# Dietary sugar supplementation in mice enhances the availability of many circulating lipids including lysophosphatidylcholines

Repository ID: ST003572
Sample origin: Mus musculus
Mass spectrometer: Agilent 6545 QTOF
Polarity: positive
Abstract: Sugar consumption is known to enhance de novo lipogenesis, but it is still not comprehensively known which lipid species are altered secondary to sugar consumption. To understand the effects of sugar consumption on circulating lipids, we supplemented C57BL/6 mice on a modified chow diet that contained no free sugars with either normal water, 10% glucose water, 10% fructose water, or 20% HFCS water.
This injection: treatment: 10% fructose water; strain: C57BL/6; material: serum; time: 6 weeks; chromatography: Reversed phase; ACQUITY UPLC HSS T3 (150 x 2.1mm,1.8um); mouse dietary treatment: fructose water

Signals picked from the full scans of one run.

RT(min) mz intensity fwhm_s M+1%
12.28 1095.0 9.2e2 13 -
12.30 473.2 9.8e2 6 34
12.30 892.5 3.4e2 2 -
12.32 711.4 1.8e3 2 -
12.32 725.4 1.1e3 2 -
12.32 760.5 4.1e2 56 -
12.33 1095.2 6.2e2 14 -
12.34 704.5 3.6e2 6 -
12.35 680.4 7.5e2 8 -
12.35 819.3 4.1e2 5 -
12.36 1279.6 7.5e2 4 60
12.36 841.2 5.3e2 6 -
12.37 1258.6 1.6e3 4 61
12.37 750.5 9.2e2 7 53
12.37 1241.6 7.5e2 5 83
12.38 661.3 1.0e3 7 40
12.38 902.6 8.9e2 5 55
12.38 565.2 8.5e2 5 -
12.38 681.3 3.8e2 5 -
12.39 681.4 3.8e2 5 -
12.39 792.8 3.3e2 6 -
12.40 679.4 7.0e2 10 -
12.43 1095.4 3.4e2 7 -
12.44 484.4 3.5e2 4 -
12.44 660.5 3.6e2 6 -
12.46 640.5 1.2e3 6 38
12.46 629.5 4.9e2 6 -
12.47 892.5 3.2e2 7 -
12.48 572.4 4.5e2 23 -
12.48 836.8 4.4e2 31 -
12.48 704.5 3.3e2 3 -
12.49 772.6 3.6e2 4 -
12.55 716.4 3.2e2 9 -
12.56 286.9 3.7e2 13 -
12.58 792.8 3.9e2 12 -
12.61 682.8 5.4e2 17 -
12.61 704.5 3.9e2 7 -
12.63 596.5 1.1e3 6 -
12.63 385.2 8.9e2 5 -
12.63 430.4 4.2e2 5 -
12.64 621.3 5.0e2 7 -
12.65 440.9 1.6e3 326 -
12.65 483.4 9.8e2 6 -
12.65 712.5 8.5e2 4 40
12.65 642.4 7.3e2 7 -
12.67 256.3 1.8e3 10 -
12.67 484.4 6.2e2 11 -
12.67 1094.7 5.8e2 10 -
12.68 283.3 2.1e3 11 -
12.68 408.3 8.2e2 8 44
12.68 1094.9 6.8e2 9 -
12.68 669.4 4.3e2 5 -
12.68 478.4 4.1e2 7 -
12.68 643.4 4.0e2 3 -
12.68 357.1 3.3e2 3 -
12.68 334.3 2.0e3 4 24
12.68 421.3 7.2e2 7 -
12.68 1095.4 4.6e2 7 -
12.68 647.4 4.6e2 4 -
12.68 560.4 4.2e2 5 -
12.69 202.9 1.1e3 30 -
12.69 276.3 7.5e2 5 -
12.69 1095.2 6.7e2 8 -
12.69 457.3 6.2e2 5 -
12.69 792.8 5.9e2 8 -
12.69 473.3 4.6e2 6 -
12.69 632.8 4.4e2 12 -
12.69 716.4 3.9e2 7 -
12.69 323.2 3.9e2 5 -
12.69 654.8 3.9e2 9 -
12.69 371.2 3.6e2 3 -
12.69 858.7 3.6e2 18 -
12.69 880.7 3.3e2 4 -
12.70 329.2 1.6e3 5 21
12.70 435.3 1.4e3 5 29
12.70 307.3 1.1e3 6 -
12.70 236.9 9.8e2 7 -
12.70 302.2 7.6e2 7 -
12.70 434.8 6.2e2 8 -
12.70 214.9 5.9e2 10 -
12.70 456.8 5.6e2 10 -
12.70 748.8 4.5e2 3 -
12.70 257.3 3.9e2 7 -
12.70 250.2 3.8e2 5 -
12.71 418.9 2.1e3 35 -
12.71 280.3 1.3e3 9 24
12.71 412.9 5.6e2 6 -
12.71 550.9 4.8e2 4 -
12.71 610.8 4.7e2 6 -
12.71 968.8 4.3e2 8 -
12.71 306.3 4.1e2 5 -
12.71 391.3 3.9e2 3 -
12.71 383.3 3.8e2 5 -
12.71 1012.7 3.5e2 3 -
12.71 990.7 3.2e2 5 -
12.72 305.3 7.9e2 7 -
12.72 266.2 4.1e2 5 -
12.73 284.3 1.3e3 9 -
12.73 391.2 3.3e2 8 -
12.74 641.6 4.6e2 2 -
12.74 748.8 3.3e2 4 -
12.74 405.3 3.2e2 2 -
12.75 376.3 1.6e3 11 29
12.75 708.4 4.2e2 5 -
12.79 265.3 3.7e2 13 -
12.79 722.5 3.3e2 5 -
12.82 226.2 1.6e3 7 22
12.82 536.4 8.3e2 6 -
12.83 184.2 1.9e3 7 -
12.83 240.2 1.8e3 7 23
12.83 268.3 1.6e3 6 24
12.83 156.1 1.4e3 7 -
12.83 553.5 4.3e2 3 -
12.83 242.9 2.0e3 215 -
12.83 198.2 1.7e3 8 -
12.83 303.3 1.6e3 7 -
12.83 638.8 8.1e2 77 -
12.83 593.6 5.0e2 10 -
12.83 514.3 3.6e2 4 -
12.84 170.2 1.5e3 7 -
12.84 254.2 1.5e3 8 -
12.84 167.1 4.4e2 5 -
12.84 617.6 4.1e2 5 -
12.85 212.2 1.7e3 7 -
12.86 296.3 1.0e3 7 -
12.86 552.5 9.1e2 7 -
12.86 153.1 4.4e2 6 -
12.86 660.5 3.4e2 14 -
12.88 892.5 3.9e2 6 -
12.89 660.8 5.9e2 50 -
12.90 760.5 4.2e2 89 -
12.90 456.8 3.6e2 8 -
12.92 286.9 4.1e2 21 -
12.94 451.4 5.6e2 5 -
12.96 804.5 4.5e2 141 -
12.97 290.3 7.1e2 6 -
12.97 411.4 5.8e2 5 -
12.99 892.5 3.3e2 6 -
13.01 814.8 3.8e2 14 -
13.02 508.5 4.3e2 7 -
13.03 462.8 1.1e3 121 -
13.03 456.8 3.9e2 6 -
13.05 716.4 3.3e2 12 -
13.06 682.8 5.4e2 21 -
13.08 224.9 5.2e2 44 -
13.08 704.2 4.7e2 3 -
13.09 702.2 8.4e2 5 51
13.15 848.5 4.5e2 115 -
13.15 836.8 3.4e2 14 -
13.17 456.8 3.7e2 7 -
13.17 796.6 3.4e2 15 -
13.18 660.5 3.3e2 7 -
13.20 360.3 6.7e2 6 -
13.21 675.7 4.3e2 3 -
13.27 683.5 5.2e2 5 -
13.28 625.4 1.1e3 5 50
13.28 669.4 9.2e2 6 -
13.29 663.4 3.3e2 4 -
13.31 726.5 1.3e3 5 38
13.31 520.4 1.0e3 7 -
13.31 670.5 6.0e2 6 -
13.31 434.8 3.3e2 9 -
13.32 224.9 5.5e2 47 -
13.35 892.5 4.0e2 11 -
13.35 484.4 3.7e2 18 -
13.38 682.8 4.5e2 36 -
13.39 616.5 3.8e2 40 -
13.40 528.4 3.9e2 83 -
13.40 236.9 3.6e2 12 -
13.40 704.5 3.5e2 6 -
13.45 507.4 8.2e2 24 -
13.45 752.6 4.0e2 17 -
13.47 660.8 5.1e2 18 -
13.52 456.8 3.6e2 13 -
13.53 716.4 4.3e2 20 -
13.54 484.4 3.9e2 11 -
13.55 283.3 8.8e2 51 -
13.55 752.6 3.3e2 8 -
13.55 521.4 3.2e2 4 -
13.57 457.3 4.8e2 23 -
13.59 419.3 2.1e3 7 33
13.60 442.3 6.9e2 16 -
13.60 547.5 4.8e2 5 -
13.66 751.6 7.9e2 6 55
13.70 719.9 3.9e2 4 -
13.71 1373.8 5.3e2 7 -
13.71 528.4 3.7e2 14 -
13.73 1394.8 8.7e2 7 64
13.74 1372.8 7.5e2 7 -
13.76 579.5 1.0e3 6 33
13.76 423.3 4.8e2 4 -
13.76 374.9 3.5e2 5 -
13.80 572.4 4.9e2 70 -
13.80 708.6 3.7e2 16 -
13.83 599.4 4.7e2 6 -
13.83 517.4 3.3e2 8 -
13.84 660.6 4.3e2 29 -
13.85 456.8 3.2e2 7 -
13.86 352.4 3.9e2 4 -
13.87 445.4 4.7e2 5 -
13.87 442.3 3.9e2 4 -
13.89 482.5 4.6e2 13 -
13.89 716.4 3.9e2 6 -
13.92 503.9 3.5e2 8 -
13.95 616.5 4.8e2 14 -
13.95 704.5 3.2e2 5 -
13.96 433.3 3.4e2 5 -
13.97 455.3 3.7e2 7 -
14.02 286.9 5.1e2 88 -
14.02 484.4 3.4e2 21 -
14.03 704.5 3.8e2 7 -
14.06 708.5 4.1e2 4 -
14.07 682.8 4.2e2 26 -
14.08 716.4 3.3e2 5 -
14.09 283.3 9.5e2 90 -
14.09 366.4 5.0e2 6 -
14.12 616.5 3.7e2 14 -
14.14 467.4 6.9e2 6 50
14.14 660.8 5.3e2 42 -
14.18 807.5 1.2e3 6 36
14.19 344.3 4.2e2 5 -
14.19 572.9 3.2e2 9 -
14.19 784.5 5.1e2 4 -
14.19 871.6 4.5e2 4 77
14.19 528.4 3.9e2 13 -
14.21 842.6 9.6e2 6 64
14.21 484.4 3.6e2 12 -
14.23 804.6 6.9e2 10 -
14.26 412.4 6.1e2 6 -
14.27 224.9 4.8e2 22 -
14.28 716.4 3.3e2 11 -
14.30 892.5 4.1e2 5 -
14.30 660.5 3.8e2 20 -
14.35 778.5 5.1e2 8 -
14.42 702.6 8.8e2 8 -
14.43 740.5 3.2e2 4 -
14.44 701.6 2.2e3 6 -
14.45 723.5 5.1e2 7 -
14.45 804.5 4.6e2 19 -
14.45 572.4 4.0e2 36 -
14.48 780.6 7.0e2 10 67
14.50 804.5 8.6e2 3 -
14.51 616.5 4.7e2 38 -
14.51 425.3 4.3e2 4 -
14.53 264.9 1.2e3 149 -
14.54 751.6 1.2e3 7 58
14.57 892.5 3.6e2 19 -
14.58 716.4 3.5e2 23 -
14.62 855.6 8.9e2 7 -
14.62 826.5 5.9e2 9 60
14.62 528.4 4.0e2 17 -
14.63 824.6 3.9e2 18 -
14.64 854.6 1.4e3 8 -
14.65 803.2 4.7e2 5 -
14.65 484.4 3.6e2 7 -
14.65 236.9 3.3e2 5 -
14.66 777.2 5.2e2 5 -
14.67 776.2 6.4e2 5 -
14.67 224.9 4.4e2 14 -
14.70 554.4 6.5e2 6 -
14.72 606.5 1.3e3 5 -
14.72 848.5 4.1e2 51 -
14.73 519.4 1.1e3 6 38
14.73 620.5 6.4e2 4 46
14.74 541.4 1.0e3 6 -
14.75 607.5 5.4e2 5 -
14.75 754.5 4.6e2 6 -
14.75 704.5 3.7e2 5 -
14.76 876.6 2.1e3 5 45
14.76 599.5 2.1e3 7 41
14.76 903.5 9.6e2 5 47
14.76 1079.5 4.6e2 4 -
14.77 881.5 2.1e3 6 46
14.77 859.5 1.3e3 6 55
14.78 1101.4 3.8e2 4 -
14.81 639.4 1.3e3 5 -
14.81 484.4 3.8e2 10 -
14.82 652.4 1.6e3 6 47
14.82 568.4 4.4e2 5 -
14.82 534.5 4.1e2 9 -
14.82 705.7 4.0e2 3 -
14.83 224.9 3.2e2 4 -
14.84 388.4 8.1e2 5 -
14.84 551.3 5.8e2 5 -
14.86 447.3 3.3e2 6 -
14.87 638.8 3.4e2 4 -
14.88 286.9 4.5e2 23 -
14.90 469.4 9.7e2 2 -
14.91 780.6 5.1e2 17 -
14.91 445.4 3.7e2 11 -
14.91 831.6 1.5e3 12 40
14.93 536.5 1.5e3 6 33
14.93 575.5 8.8e2 6 -
14.93 852.6 8.6e2 8 52
14.93 835.5 3.9e2 5 -
14.94 857.5 6.6e2 6 62
14.94 908.5 6.1e2 8 -
14.94 885.5 5.9e2 6 -
14.94 435.4 4.6e2 5 -
14.94 929.5 3.8e2 5 -
14.95 902.6 9.5e2 6 49
14.95 760.5 4.2e2 52 -
14.96 469.4 1.6e3 6 40
14.96 625.5 8.8e2 6 57
14.96 697.5 1.2e3 5 43
14.96 907.5 9.1e2 7 -
14.96 730.5 7.7e2 8 51
14.96 754.6 7.1e2 6 51
14.97 711.5 6.2e2 6 -
14.97 653.4 5.8e2 6 -
14.97 802.5 4.9e2 9 -
14.97 675.4 4.3e2 7 -
14.97 660.5 4.0e2 25 -
14.98 689.6 1.0e3 6 56
14.99 691.4 5.1e2 6 -
15.01 224.9 3.6e2 8 -
15.05 304.3 1.2e3 6 26
15.08 449.4 4.1e2 13 -
15.10 792.6 6.5e2 9 -
15.11 447.3 4.8e2 10 -
15.13 534.5 4.7e2 6 -
15.14 616.5 4.0e2 8 -
15.16 1423.8 5.9e2 6 50
15.16 572.4 3.5e2 5 -
15.18 758.6 9.8e2 15 -
15.18 1400.8 7.4e2 6 65
15.18 733.9 4.7e2 4 -
15.18 736.6 4.4e2 13 -
15.18 366.4 3.9e2 5 -
15.18 766.5 3.5e2 2 -
15.19 1422.8 8.6e2 5 -
15.24 778.5 1.1e3 15 -
15.25 760.5 4.6e2 5 -
15.25 616.5 3.9e2 11 -
15.26 604.5 4.8e2 4 -
15.26 978.5 4.4e2 6 -
15.26 907.5 3.7e2 6 -
15.28 1083.8 1.6e3 5 70
15.28 828.6 1.4e3 8 49
15.28 870.5 4.6e2 6 -
15.28 625.5 4.1e2 4 -
15.28 716.4 3.4e2 15 -
15.28 577.4 3.3e2 4 -
15.29 908.5 4.2e2 8 -
15.29 284.3 3.3e2 6 -
15.30 589.5 1.2e3 5 44
15.30 779.5 5.9e2 13 -
15.30 704.5 3.7e2 7 -
15.30 818.6 3.9e2 8 -
15.32 734.6 1.1e3 6 52
15.32 1099.8 7.0e2 4 73
15.32 892.5 3.9e2 21 -
15.34 332.3 9.7e2 7 -
15.35 528.4 4.2e2 43 -
15.35 1115.8 1.1e3 4 67
15.35 591.4 1.0e3 5 -
15.35 547.4 9.9e2 6 37
15.37 648.5 2.1e3 6 37
15.37 318.3 1.8e3 6 27
15.37 788.5 4.4e2 3 -
15.37 605.5 4.2e2 5 -
15.38 592.4 4.4e2 4 -
15.43 224.9 3.3e2 4 -
15.45 286.9 4.0e2 10 -
15.45 422.4 6.2e2 8 -
15.45 284.3 3.4e2 6 -
15.48 805.5 4.2e2 5 -
15.49 768.6 6.7e2 7 -
15.50 804.6 9.7e2 9 58
15.50 848.5 4.2e2 28 -
15.50 542.4 9.0e2 6 52
15.50 616.5 4.6e2 8 -
15.51 502.4 1.0e3 6 46
15.51 769.6 3.4e2 4 -
15.53 551.5 7.5e2 4 -
15.54 464.4 4.6e2 5 -
15.54 572.4 3.9e2 17 -
15.54 565.5 3.5e2 4 -
15.55 486.4 6.3e2 5 40
15.64 764.5 3.3e2 4 -
15.65 704.5 4.6e2 10 -
15.65 286.9 3.5e2 3 -
15.67 445.4 8.6e2 12 35
15.67 744.5 7.1e2 3 -
15.67 832.6 5.6e2 5 -
15.68 708.5 4.5e2 5 -
15.69 740.6 5.2e2 5 -
15.70 744.5 8.3e2 2 64
15.70 528.4 3.3e2 14 -
15.71 766.5 4.3e2 9 -
15.72 901.5 4.6e2 4 -
15.73 793.5 5.0e2 5 -
15.73 864.5 4.7e2 4 -
15.73 810.5 3.2e2 2 -
15.74 744.6 1.2e3 5 -
15.74 778.5 7.8e2 8 57
15.74 864.6 8.8e2 3 -
15.74 887.5 7.1e2 15 -
15.74 741.5 5.2e2 6 -
15.74 616.5 4.1e2 32 -
